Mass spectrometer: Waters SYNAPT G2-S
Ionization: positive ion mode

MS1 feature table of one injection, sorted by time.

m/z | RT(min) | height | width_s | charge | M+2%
452.319 | 20.12 | 3.6e2 | 4 | - | -
479.272 | 20.12 | 2.8e2 | 6 | - | -
221.031 | 20.12 | 2.3e2 | 2 | - | -
457.307 | 20.13 | 4.4e2 | 6 | - | -
466.320 | 20.13 | 3.9e2 | 2 | - | -
400.254 | 20.13 | 3.8e2 | 2 | - | -
644.496 | 20.13 | 2.8e2 | 5 | - | -
223.065 | 20.13 | 2.3e2 | 8 | - | -
832.109 | 20.13 | 4.2e2 | 2 | - | -
451.321 | 20.13 | 3.4e2 | 4 | - | -
382.291 | 20.13 | 3.4e2 | 6 | - | -
556.443 | 20.13 | 3.3e2 | 3 | - | -
881.184 | 20.13 | 2.8e2 | 3 | - | -
158.013 | 20.13 | 3.7e2 | 9 | - | -
466.316 | 20.13 | 3.6e2 | 4 | - | -
213.160 | 20.13 | 2.4e2 | 2 | - | -
310.334 | 20.13 | 2.3e2 | 1 | - | -
646.539 | 20.14 | 2.7e2 | 4 | - | -
304.300 | 20.15 | 4.0e2 | 2 | - | -
170.131 | 20.15 | 3.3e2 | 3 | - | -
403.540 | 20.15 | 2.7e2 | 3 | - | -
332.269 | 20.15 | 3.6e2 | 3 | - | -
427.075 | 20.15 | 2.4e2 | 7 | - | -
147.011 | 20.15 | 2.3e2 | 13 | - | -
395.767 | 20.16 | 2.6e2 | 3 | - | -
468.126 | 20.16 | 2.3e2 | 3 | - | -
317.198 | 20.16 | 4.7e2 | 1 | - | -
434.235 | 20.16 | 3.5e2 | 2 | - | -
503.327 | 20.17 | 3.3e2 | 4 | - | -
881.177 | 20.17 | 2.7e2 | 3 | - | -
600.465 | 20.17 | 2.9e2 | 6 | - | -
515.352 | 20.17 | 2.4e2 | 1 | - | -
329.254 | 20.17 | 2.3e2 | 2 | - | -
270.316 | 20.17 | 2.3e2 | 2 | - | -
853.150 | 20.18 | 3.4e2 | 1 | - | -
550.313 | 20.18 | 2.4e2 | 2 | - | -
355.074 | 20.19 | 3.3e2 | 3 | - | -
503.319 | 20.19 | 2.5e2 | 1 | - | -
245.067 | 20.19 | 2.3e2 | 3 | - | -
353.355 | 20.19 | 3.7e2 | 3 | - | -
